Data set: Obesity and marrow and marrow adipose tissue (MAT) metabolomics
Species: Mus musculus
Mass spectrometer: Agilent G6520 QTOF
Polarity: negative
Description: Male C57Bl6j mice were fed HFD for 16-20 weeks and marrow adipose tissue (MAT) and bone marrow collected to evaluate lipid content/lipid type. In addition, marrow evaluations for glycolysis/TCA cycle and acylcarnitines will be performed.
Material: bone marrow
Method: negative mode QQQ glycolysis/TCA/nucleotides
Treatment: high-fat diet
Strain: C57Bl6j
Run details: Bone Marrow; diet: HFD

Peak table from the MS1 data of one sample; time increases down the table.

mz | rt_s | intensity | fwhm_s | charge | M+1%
892.645 | 649 | 1.3e3 | 50 | - | -
464.763 | 650 | 1.5e3 | 131 | - | -
500.818 | 650 | 1.3e3 | 27 | - | -
498.892 | 650 | 1.3e3 | 23 | - | -
526.743 | 651 | 2.5e3 | 151 | - | -
232.925 | 651 | 1.7e3 | 95 | - | -
306.932 | 651 | 1.4e3 | 41 | - | -
470.779 | 653 | 3.6e3 | 73 | - | -
296.845 | 653 | 2.5e3 | 143 | - | -
240.883 | 654 | 4.4e3 | 167 | - | -
586.698 | 654 | 2.0e3 | 76 | - | -
174.016 | 654 | 1.4e3 | 9 | - | -
474.858 | 655 | 1.7e3 | 42 | - | -
468.852 | 656 | 1.6e3 | 6 | - | -
198.963 | 656 | 1.5e3 | 12 | - | -
472.767 | 656 | 1.4e3 | 25 | - | -
172.958 | 659 | 3.1e3 | 95 | - | -
422.773 | 660 | 2.4e3 | 97 | - | -
154.946 | 660 | 1.7e3 | 75 | - | -
200.890 | 661 | 4.5e3 | 159 | - | -
298.842 | 661 | 2.5e3 | 170 | - | -
520.733 | 661 | 1.9e3 | 52 | - | -
540.827 | 661 | 1.4e3 | 20 | - | -
584.706 | 662 | 1.4e3 | 78 | - | -
626.698 | 662 | 1.3e3 | 10 | - | -
588.695 | 662 | 1.3e3 | 63 | - | -
283.068 | 664 | 2.4e3 | 22 | - | -
614.744 | 664 | 1.9e3 | 23 | - | -
444.820 | 665 | 1.6e3 | 70 | - | -
174.019 | 665 | 1.2e3 | 10 | - | -
674.701 | 668 | 1.3e3 | 24 | - | -
480.732 | 669 | 1.9e3 | 113 | - | -
150.887 | 669 | 1.5e3 | 86 | - | -
420.777 | 672 | 2.1e3 | 142 | - | -
508.782 | 673 | 2.4e3 | 32 | - | -
260.846 | 673 | 2.0e3 | 102 | - | -
460.788 | 674 | 2.1e3 | 8 | - | -
316.808 | 674 | 1.8e3 | 93 | - | -
258.849 | 676 | 6.1e3 | 121 | - | -
482.730 | 676 | 1.3e3 | 29 | - | -
410.901 | 677 | 1.8e3 | 22 | - | -
248.838 | 677 | 1.7e3 | 45 | - | -
152.883 | 678 | 1.4e3 | 68 | - | -
538.694 | 678 | 1.3e3 | 21 | - | -
189.000 | 679 | 2.6e3 | 8 | - | -
695.468 | 679 | 2.0e3 | 16 | 1 | 49
252.833 | 679 | 1.4e3 | 45 | - | -
250.835 | 680 | 2.2e3 | 87 | - | -
697.482 | 680 | 1.7e3 | 14 | 1 | 49
699.499 | 680 | 1.3e3 | 15 | - | -
256.852 | 681 | 6.3e3 | 116 | - | -
324.095 | 681 | 3.5e3 | 18 | - | -
478.736 | 682 | 1.5e3 | 113 | - | -
268.931 | 682 | 1.3e3 | 7 | - | -
168.990 | 683 | 1.3e3 | 8 | - | -
671.468 | 687 | 2.4e3 | 14 | - | -
288.892 | 687 | 1.8e3 | 18 | - | -
224.935 | 687 | 1.7e3 | 26 | - | -
422.776 | 689 | 1.9e3 | 29 | - | -
673.483 | 689 | 1.8e3 | 15 | 1 | 44
460.770 | 689 | 1.5e3 | 10 | - | -
228.991 | 689 | 1.5e3 | 16 | - | -
574.757 | 689 | 1.4e3 | 24 | - | -
253.218 | 690 | 2.1e3 | 206 | - | -
346.852 | 690 | 2.0e3 | 20 | - | -
402.818 | 691 | 2.6e3 | 25 | - | -
282.935 | 691 | 1.4e3 | 8 | - | -
304.930 | 692 | 2.8e3 | 27 | - | -
306.921 | 692 | 1.4e3 | 16 | - | -
267.077 | 692 | 1.4e3 | 17 | - | -
344.926 | 692 | 1.3e3 | 6 | - | -
673.234 | 693 | 1.8e3 | 18 | 1 | 36
248.838 | 693 | 1.4e3 | 32 | - | -
526.749 | 693 | 1.4e3 | 27 | - | -
271.005 | 694 | 3.2e3 | 27 | - | -
250.991 | 696 | 1.8e3 | 21 | - | -
388.861 | 696 | 1.4e3 | 11 | - | -
124.014 | 698 | 5.2e3 | 28 | 1 | 17
572.119 | 698 | 2.7e3 | 23 | 1 | 27
268.940 | 698 | 1.8e3 | 16 | - | -
246.971 | 699 | 6.0e3 | 17 | - | -
357.034 | 699 | 2.9e3 | 14 | 1 | 17
957.519 | 700 | 1.7e3 | 14 | 2 | 109
247.038 | 701 | 3.0e3 | 78 | - | -
286.973 | 701 | 2.6e3 | 14 | - | -
296.851 | 701 | 1.7e3 | 18 | - | -
228.993 | 702 | 1.3e3 | 12 | - | -
286.903 | 704 | 2.9e3 | 15 | - | -
426.799 | 706 | 1.2e3 | 16 | - | -
204.914 | 707 | 3.2e3 | 33 | - | -
453.108 | 707 | 2.7e3 | 39 | 1 | 27
320.831 | 707 | 1.8e3 | 30 | - | -
262.937 | 709 | 2.5e3 | 12 | - | -
164.980 | 709 | 1.4e3 | 12 | - | -
368.837 | 709 | 1.4e3 | 14 | - | -
310.880 | 709 | 1.3e3 | 25 | - | -
314.812 | 711 | 1.9e3 | 81 | - | -
360.827 | 711 | 1.6e3 | 26 | - | -
296.855 | 711 | 1.4e3 | 11 | - | -
203.057 | 712 | 4.6e3 | 19 | - | -
